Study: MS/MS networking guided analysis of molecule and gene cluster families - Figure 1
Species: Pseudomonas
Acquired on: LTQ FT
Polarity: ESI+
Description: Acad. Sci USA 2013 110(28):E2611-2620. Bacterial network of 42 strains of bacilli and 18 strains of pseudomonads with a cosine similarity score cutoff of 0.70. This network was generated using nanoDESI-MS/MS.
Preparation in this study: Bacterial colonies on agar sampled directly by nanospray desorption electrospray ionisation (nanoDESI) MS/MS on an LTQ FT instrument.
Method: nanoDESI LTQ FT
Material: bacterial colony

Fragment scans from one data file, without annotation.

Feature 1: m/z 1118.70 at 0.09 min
607.49,95; 637.54,107; 638.63,42; 720.61,999
721.55,348; 818.65,52; 835.58,77; 892.52,47
893.68,45; 959.75,86; 972.84,44; 990.67,120
991.66,60; 1005.67,619; 1006.81,323; 1100.76,114
1101.83,129

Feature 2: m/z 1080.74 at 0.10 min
595.38,156; 599.62,115; 613.27,75; 664.62,97
665.56,60; 666.62,61; 682.65,299; 684.54,120
708.42,60; 726.61,160; 779.51,79; 780.63,161
797.50,999; 949.68,100; 950.70,61; 967.72,497
1045.64,44; 1062.67,227; 1063.71,373

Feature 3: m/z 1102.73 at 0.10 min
478.48,64; 508.47,52; 591.51,161; 592.67,41
621.58,126; 704.60,999; 705.59,271; 802.65,55
819.57,73; 876.65,81; 943.78,92; 944.78,45
974.78,107; 975.82,45; 989.71,661; 990.76,302
1084.78,111; 1085.80,107

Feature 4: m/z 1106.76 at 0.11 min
592.57,78; 621.52,75; 622.58,92; 623.56,94
624.64,57; 704.66,213; 705.66,576; 706.63,999
707.62,594; 708.62,146; 797.59,96; 804.59,65
821.68,65; 945.81,79; 959.70,63; 975.68,61
976.68,132; 977.68,131; 990.79,112; 991.75,552
992.79,328; 993.83,134; 1005.90,90; 1006.73,206
1007.71,91; 1086.85,116; 1087.80,176; 1088.79,186

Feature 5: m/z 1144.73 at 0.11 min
607.54,97; 637.63,107; 720.62,999; 721.61,180
818.62,56; 835.62,74; 918.67,57; 985.73,78
986.75,40; 990.66,111; 991.66,49; 1031.68,607
1032.70,285; 1126.78,105; 1127.76,91

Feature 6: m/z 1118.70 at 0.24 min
607.55,74; 608.55,44; 637.59,105; 638.58,46
720.59,999; 721.59,522; 722.61,206; 818.58,56
835.63,68; 836.68,41; 959.71,56; 960.76,53
990.87,129; 991.74,62; 1005.73,469; 1006.72,367
1007.71,207; 1008.70,42; 1100.72,67; 1101.76,117
1102.71,77

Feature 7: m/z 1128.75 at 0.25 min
478.52,62; 508.69,54; 591.57,152; 592.61,42
621.63,149; 704.60,999; 705.61,248; 802.71,63
819.65,73; 884.67,47; 902.75,71; 956.73,47
969.79,106; 974.75,102; 975.82,50; 1015.77,690
1016.79,323; 1110.76,114; 1111.82,124

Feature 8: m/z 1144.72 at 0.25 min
607.52,92; 637.57,106; 720.64,999; 721.60,358
722.56,131; 818.57,51; 835.64,76; 985.75,57
987.77,46; 990.70,129; 991.72,61; 1031.69,351
1032.71,245; 1033.74,287; 1034.79,107; 1126.82,74
1127.78,86; 1128.80,84; 1129.83,52

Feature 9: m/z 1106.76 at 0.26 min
599.50,100; 621.49,145; 622.48,163; 623.47,88
664.60,126; 665.59,170; 682.59,292; 683.56,328
684.52,195; 685.47,116; 752.51,87; 753.56,144
779.61,84; 780.55,170; 781.54,179; 797.51,970
798.56,999; 799.48,124; 976.84,191; 977.69,134
993.69,142; 994.74,719; 995.72,281; 1072.60,94
1088.90,85; 1089.87,476; 1090.73,632; 1091.76,186

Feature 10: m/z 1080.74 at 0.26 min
595.43,103; 596.45,112; 599.53,62; 613.41,69
664.61,72; 665.61,104; 666.59,69; 667.61,62
682.56,230; 683.54,259; 684.56,74; 685.50,85
708.50,62; 709.56,79; 726.48,80; 727.52,130
780.61,114; 781.60,114; 797.59,539; 798.57,999
816.65,62; 950.73,145; 967.97,220; 968.71,489
1046.72,82; 1062.91,164; 1063.76,464; 1064.66,457

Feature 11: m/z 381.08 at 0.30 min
156.22,112; 219.19,999; 236.83,53; 249.25,69
261.08,45; 265.14,44; 266.39,103; 283.46,66
284.34,83; 294.33,52; 305.31,49; 319.28,55
334.33,46; 335.32,70; 336.35,77; 337.44,73
344.49,49; 345.24,60; 346.24,70; 353.46,45
362.27,378; 363.28,461; 364.15,69; 370.84,118
371.52,47; 372.67,88

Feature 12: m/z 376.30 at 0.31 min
147.20,84; 207.15,50; 211.26,49; 216.43,69
226.21,74; 231.30,53; 242.51,49; 243.31,999
244.27,48; 246.26,50; 260.44,168; 279.64,78
285.45,95; 288.25,69; 296.43,45; 306.49,54
315.24,51; 317.14,92; 329.53,54; 331.39,72
339.83,99; 340.92,50; 345.34,89; 353.47,62
357.25,398; 358.38,184; 359.36,429; 360.28,96

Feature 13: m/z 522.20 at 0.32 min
270.40,196; 298.45,221; 320.28,150; 324.62,95
325.26,266; 326.30,89; 327.52,103; 350.38,123
375.39,113; 376.30,90; 406.51,101; 407.45,213
408.41,134; 438.72,140; 448.58,115; 450.52,134
451.35,124; 476.85,118; 478.50,354; 485.94,183
486.97,999; 491.33,146; 494.71,252; 503.33,703
504.39,931; 505.30,430; 506.41,227; 512.44,132

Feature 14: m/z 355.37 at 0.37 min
156.07,244; 157.44,221; 192.13,426; 195.21,151
199.30,181; 200.23,380; 217.90,376; 218.94,144
225.27,135; 226.16,149; 243.80,158; 263.21,188
267.25,247; 274.59,159; 285.05,222; 292.37,151
294.17,174; 305.91,252; 309.33,204; 310.24,166
311.47,154; 325.80,233; 327.11,173; 336.29,999
337.34,627; 338.22,359; 339.35,167; 346.53,241

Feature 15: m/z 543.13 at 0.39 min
314.71,133; 331.43,176; 341.49,140; 347.30,422
363.08,190; 381.23,879; 397.46,143; 409.71,139
412.40,162; 413.39,153; 414.39,164; 415.52,142
427.42,163; 428.37,188; 467.59,140; 474.33,200
480.15,309; 497.36,158; 498.55,349; 499.36,273
506.54,195; 507.57,133; 508.44,148; 523.57,164
524.52,999; 525.57,907; 526.48,480; 534.09,292

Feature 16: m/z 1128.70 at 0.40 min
478.48,63; 508.53,52; 591.55,150; 592.62,50
621.63,123; 704.65,999; 705.65,346; 706.63,114
802.64,57; 819.64,79; 956.78,45; 969.79,62
970.88,51; 971.84,44; 974.71,97; 975.76,54
1015.75,382; 1016.80,263; 1017.80,249; 1018.88,93
1110.79,65; 1111.83,88; 1112.80,82; 1113.81,41

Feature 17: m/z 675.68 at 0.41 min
373.90,112; 447.46,112; 465.43,115; 478.68,133
509.36,154; 512.37,275; 528.49,132; 541.58,140
543.37,155; 544.55,130; 545.60,132; 554.41,155
555.37,163; 559.51,381; 560.61,141; 562.46,213
563.73,151; 577.64,123; 585.30,144; 591.45,181
613.17,142; 614.72,147; 630.47,257; 632.75,107
638.61,189; 656.56,999; 657.54,815; 658.54,310

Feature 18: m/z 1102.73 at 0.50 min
478.75,69; 508.80,52; 591.80,175; 592.88,58
621.89,144; 622.89,54; 704.92,999; 705.91,446
706.83,65; 802.82,64; 819.78,83; 858.79,52
876.83,65; 877.86,43; 943.92,109; 944.91,69
956.84,43; 974.88,127; 975.82,80; 989.40,81
990.02,730; 990.86,497; 991.75,94; 1084.86,111
1085.82,150; 1086.84,64

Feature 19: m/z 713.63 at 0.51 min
332.56,92; 395.37,115; 486.48,245; 532.51,95
550.48,150; 556.57,145; 566.31,139; 567.60,106
568.53,100; 571.68,204; 583.39,122; 584.57,308
592.30,95; 593.29,122; 598.83,191; 599.55,98
600.66,134; 601.45,576; 627.39,133; 650.51,145
653.57,124; 668.79,309; 669.57,480; 694.46,999
695.42,816; 696.58,324; 697.36,181; 703.87,89

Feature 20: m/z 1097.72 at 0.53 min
553.36,748; 610.44,187; 627.46,151; 633.75,155
674.47,166; 684.44,284; 706.66,150; 725.40,444
743.53,207; 752.75,183; 762.68,411; 785.42,359
797.49,252; 798.66,159; 824.68,224; 856.52,230
871.65,156; 934.22,172; 950.70,155; 983.90,505
984.76,185; 985.95,170; 1026.08,243; 1052.65,488
1068.91,408; 1078.80,999; 1079.89,961; 1080.99,216

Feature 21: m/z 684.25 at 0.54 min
443.59,102; 470.31,142; 536.44,159; 543.40,78
551.52,175; 552.48,155; 553.39,79; 554.48,168
563.32,86; 568.75,94; 569.59,166; 570.25,106
571.64,168; 572.67,111; 593.55,88; 599.61,95
601.60,101; 609.48,87; 637.40,90; 639.42,295
647.60,138; 649.49,82; 653.56,86; 664.56,734
665.58,999; 666.55,553; 667.53,259; 674.04,94

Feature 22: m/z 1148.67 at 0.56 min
607.55,86; 608.59,46; 609.56,47; 637.59,116
638.64,61; 639.59,51; 720.63,999; 721.63,539
722.64,500; 723.65,104; 818.60,50; 819.64,42
835.65,66; 837.73,47; 920.76,59; 987.80,117
988.82,59; 990.74,104; 991.74,66; 992.73,87
1015.73,41; 1033.67,941; 1034.73,408; 1035.72,140
1102.81,41; 1128.82,164; 1129.79,166; 1130.82,75

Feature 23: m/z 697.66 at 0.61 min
311.39,247; 395.25,66; 450.55,71; 452.34,66
512.42,68; 524.50,98; 534.42,93; 549.29,97
550.15,73; 565.65,116; 568.45,175; 569.56,144
581.61,172; 582.36,134; 583.31,136; 612.84,103
621.64,104; 623.84,118; 636.39,101; 652.41,467
653.49,250; 654.48,68; 666.54,82; 669.46,144
678.42,999; 679.47,778; 680.62,83; 687.71,241

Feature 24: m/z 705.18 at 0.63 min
338.70,69; 366.52,116; 432.45,47; 460.47,46
478.43,139; 479.56,56; 508.60,88; 509.57,46
543.36,145; 545.49,206; 546.57,93; 563.59,999
574.45,55; 575.45,57; 590.61,70; 591.55,887
592.57,376; 593.55,50; 607.39,49; 621.57,569
622.57,208; 623.58,61; 643.35,58; 661.54,49
685.39,80; 686.46,184; 687.57,149; 688.60,54

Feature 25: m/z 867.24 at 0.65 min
383.25,78; 525.29,224; 526.32,83; 528.47,62
543.34,338; 604.66,85; 624.49,114; 663.50,64
675.39,159; 687.30,316; 705.26,723; 706.44,79
723.86,101; 745.45,65; 747.53,120; 753.45,80
760.37,83; 807.37,999; 808.40,636; 821.35,152
822.49,312; 823.63,259; 836.94,77; 847.42,165
848.42,274; 849.55,190; 850.16,102; 850.80,154

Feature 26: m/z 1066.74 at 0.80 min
551.35,46; 585.35,45; 595.49,194; 613.41,85
650.71,129; 651.62,59; 666.67,104; 668.60,234
684.47,102; 708.54,115; 726.64,80; 766.50,103
783.57,999; 797.50,44; 801.17,41; 938.57,41
949.65,57; 953.60,139; 967.69,320; 1030.68,49
1031.73,72; 1038.89,52; 1047.83,40; 1048.77,473
1049.65,238

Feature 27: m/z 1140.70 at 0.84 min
569.39,270; 599.54,45; 734.68,54; 742.61,158
778.49,300; 822.56,234; 840.64,83; 994.64,167
1012.70,124; 1027.75,57; 1122.71,999; 1123.71,134

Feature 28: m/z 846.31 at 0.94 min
449.91,232; 503.68,338; 527.59,244; 565.02,441
568.25,279; 571.29,236; 575.59,533; 600.31,245
616.82,262; 659.64,435; 674.49,769; 682.81,319
683.55,266; 698.55,266; 713.61,250; 717.52,243
718.70,451; 730.98,368; 731.82,803; 763.66,849
764.69,783; 775.22,293; 787.80,380; 798.95,322
809.57,212; 827.35,511; 828.43,402; 829.60,999

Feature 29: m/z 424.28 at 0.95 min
211.06,80; 213.20,134; 237.16,999; 253.19,90
263.26,100; 265.13,263; 266.26,447; 282.29,83
295.23,79; 308.21,99; 310.23,178; 312.31,73
322.33,89; 326.38,91; 327.38,111; 365.27,750
367.49,75; 379.27,210; 380.31,117; 387.87,80
397.41,134; 401.01,87; 405.35,523; 406.34,549
407.32,449; 408.34,183; 414.44,103; 415.37,131

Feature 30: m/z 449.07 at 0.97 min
163.11,44; 223.09,626; 365.32,201; 381.25,773
384.30,111; 393.29,610; 393.91,88; 403.11,999
430.32,67; 431.33,88; 432.33,52

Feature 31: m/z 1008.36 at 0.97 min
494.52,58; 495.45,50; 496.50,56; 607.46,181
608.48,245; 609.49,197; 610.58,70; 665.97,60
705.50,51; 707.39,45; 723.59,70; 765.46,70
848.89,66; 875.58,66; 876.57,155; 877.65,125
878.61,133; 879.70,127; 892.89,275; 893.68,919
894.57,999; 895.59,393; 962.64,60; 963.80,52
988.78,193; 989.65,200; 990.73,144; 991.73,53

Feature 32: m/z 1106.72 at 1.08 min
600.54,70; 624.38,115; 664.61,87; 665.56,91
666.56,81; 667.55,74; 682.56,213; 683.53,277
684.55,119; 685.51,133; 737.61,85; 754.62,122
755.59,114; 780.84,92; 781.57,116; 797.56,483
798.53,999; 799.55,272; 800.54,139; 978.74,130
995.94,200; 996.76,619; 997.81,103; 1074.65,94
1090.97,122; 1091.77,463; 1092.68,733; 1093.69,87

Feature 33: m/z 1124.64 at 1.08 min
553.42,361; 599.48,143; 621.46,46; 718.57,62
722.68,85; 723.59,122; 724.61,135; 725.51,91
726.56,189; 762.47,289; 771.49,107; 806.58,191
823.56,81; 824.62,140; 899.75,54; 978.75,158
993.59,60; 994.78,58; 995.66,51; 996.68,224
1008.80,57; 1009.74,190; 1010.77,70; 1011.79,148
1062.67,52; 1096.77,61; 1106.68,999; 1107.75,202

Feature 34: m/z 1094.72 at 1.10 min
464.26,243; 510.25,272; 607.41,457; 665.66,361
682.68,328; 722.61,447; 723.66,718; 754.54,248
766.71,359; 769.38,322; 771.45,253; 783.64,539
784.68,445; 793.32,369; 797.72,309; 811.55,288
852.37,226; 933.31,344; 963.78,334; 975.91,231
980.78,311; 981.70,395; 994.63,447; 995.69,274
1058.90,354; 1075.59,375; 1076.70,999; 1077.73,570

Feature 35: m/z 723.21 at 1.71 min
431.53,72; 494.15,94; 522.76,84; 525.38,82
527.24,103; 550.64,124; 558.58,75; 562.71,124
575.49,92; 587.60,79; 591.49,110; 594.11,301
606.96,64; 607.80,155; 608.54,508; 609.49,999
610.49,202; 611.50,66; 637.75,136; 638.54,478
639.53,599; 640.61,216; 660.58,193; 678.60,90
684.26,126; 686.44,70; 704.20,347; 705.49,300

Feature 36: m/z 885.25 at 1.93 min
528.34,213; 586.37,158; 840.45,999; 841.58,82

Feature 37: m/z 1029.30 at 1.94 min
327.09,46; 687.33,108; 688.43,56; 705.56,180
849.48,94; 867.42,599; 868.55,161; 969.36,999
970.24,431; 1010.98,73; 1011.74,57

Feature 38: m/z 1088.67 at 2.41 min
478.46,63; 508.62,42; 591.54,153; 607.60,146
690.59,999; 691.58,271; 788.65,69; 805.69,105
858.63,55; 943.78,96; 944.76,57; 960.64,158
961.81,58; 975.68,109; 989.74,641; 990.85,299
1070.77,107; 1071.73,122; 1072.82,52

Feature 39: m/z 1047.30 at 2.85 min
380.26,227; 464.69,178; 542.24,380; 543.27,345
551.00,230; 566.58,391; 663.50,156; 704.71,999
705.34,145; 819.83,224; 836.15,243; 851.60,190
852.26,234; 884.20,244; 927.72,173; 931.70,282
932.55,414; 933.68,375; 935.82,171; 964.43,183
987.85,272; 1002.13,158; 1003.04,316; 1010.78,245
1011.51,235; 1017.95,160; 1025.07,224; 1028.71,797

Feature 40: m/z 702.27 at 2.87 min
359.17,222; 403.07,147; 415.83,167; 440.03,138
450.71,484; 475.53,120; 498.39,219; 505.45,273
517.67,190; 527.23,135; 531.48,121; 536.49,124
539.45,273; 549.51,121; 552.26,159; 573.39,227
580.31,342; 581.45,204; 587.52,136; 588.60,150
589.63,428; 605.68,162; 629.81,280; 636.70,120
657.91,137; 683.41,393; 684.41,566; 685.36,999

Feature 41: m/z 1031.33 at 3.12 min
524.53,106; 527.35,597; 687.36,86; 688.29,74
705.72,112; 706.59,242; 707.42,179; 849.70,109
850.61,170; 851.48,194; 867.43,157; 868.48,568
869.23,259; 870.56,77; 872.56,99; 877.59,84
902.63,74; 910.36,94; 916.74,100; 918.72,487
919.53,92; 923.57,68; 969.07,145; 970.35,999
971.41,408; 972.51,151; 1012.35,169; 1013.82,73

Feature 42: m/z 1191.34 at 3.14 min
687.29,54; 846.56,43; 849.60,70; 867.42,300
868.51,96; 969.17,44; 1011.45,109; 1012.64,57
1029.46,468; 1030.45,178; 1071.45,123; 1072.58,44
1079.59,56; 1131.42,999; 1132.37,473; 1171.83,51
1173.66,77

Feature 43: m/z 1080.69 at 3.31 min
482.33,45; 595.38,153; 599.48,87; 613.46,84
664.56,108; 666.48,54; 682.56,317; 684.55,139
708.58,93; 726.46,137; 779.49,66; 780.52,139
797.53,999; 815.59,56; 949.67,107; 950.61,68
967.74,497; 1045.61,67; 1052.79,47; 1062.72,320
1063.63,303

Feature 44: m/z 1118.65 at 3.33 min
607.61,87; 637.63,100; 720.73,999; 721.62,107
835.70,59; 892.69,53; 959.71,79; 990.69,120
1005.71,554; 1006.73,209; 1100.72,106; 1101.73,80

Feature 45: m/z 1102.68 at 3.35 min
478.51,65; 508.57,48; 591.54,173; 621.67,123
704.60,999; 705.62,211; 802.67,49; 819.67,70
858.72,42; 876.65,67; 943.72,97; 944.77,44
974.71,111; 989.80,617; 990.74,283; 1084.75,119
1085.75,114

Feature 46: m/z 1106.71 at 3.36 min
592.62,79; 593.53,81; 621.53,143; 622.67,81
623.62,93; 682.56,160; 704.64,231; 705.67,607
706.64,999; 707.65,528; 708.58,148; 752.48,107
797.56,477; 945.85,83; 975.67,131; 976.65,185
977.70,152; 978.65,80; 990.93,202; 991.75,549
992.75,376; 993.68,311; 1006.79,249; 1007.75,98
1086.82,122; 1087.84,241; 1088.73,306; 1089.75,142

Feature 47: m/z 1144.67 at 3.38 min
607.51,100; 637.61,116; 720.64,999; 721.62,135
818.62,63; 835.63,75; 900.72,43; 918.71,62
972.64,43; 985.75,107; 990.73,131; 1031.14,60
1031.79,664; 1032.81,268; 1125.89,43; 1126.77,127
1127.78,104

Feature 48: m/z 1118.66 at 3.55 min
607.61,54; 637.67,82; 720.74,999; 721.64,266
722.64,100; 835.68,46; 959.76,47; 990.71,87
991.70,51; 1005.77,361; 1006.77,220; 1007.71,100
1100.78,75; 1101.78,87

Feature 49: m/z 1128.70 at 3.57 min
478.51,71; 508.51,52; 591.54,172; 621.63,152
704.57,999; 705.59,226; 819.62,76; 884.63,54
902.72,69; 956.67,42; 969.76,118; 970.79,53
974.68,122; 1015.73,668; 1016.75,322; 1110.18,42
1110.92,98; 1111.79,105

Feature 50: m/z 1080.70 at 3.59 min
595.38,157; 596.44,122; 599.51,73; 664.58,119
665.61,134; 666.55,72; 682.58,308; 683.65,279
684.60,107; 685.57,98; 708.52,102; 709.63,80
726.48,139; 727.50,148; 780.62,118; 781.59,112
797.57,918; 798.58,999; 815.52,77; 949.93,104
950.70,147; 951.58,87; 967.73,293; 968.68,599
1046.82,72; 1062.69,276; 1063.72,536; 1064.67,462

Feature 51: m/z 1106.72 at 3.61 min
599.55,98; 621.40,174; 622.40,130; 639.30,81
664.62,104; 665.59,106; 666.56,84; 682.57,380
683.58,178; 684.50,119; 707.69,81; 708.65,81
734.49,91; 752.50,192; 753.46,137; 780.62,143
781.51,87; 797.52,999; 798.54,747; 815.50,87
975.62,125; 976.65,190; 977.60,86; 993.60,390
994.68,496; 1088.74,282; 1089.71,522; 1090.66,451
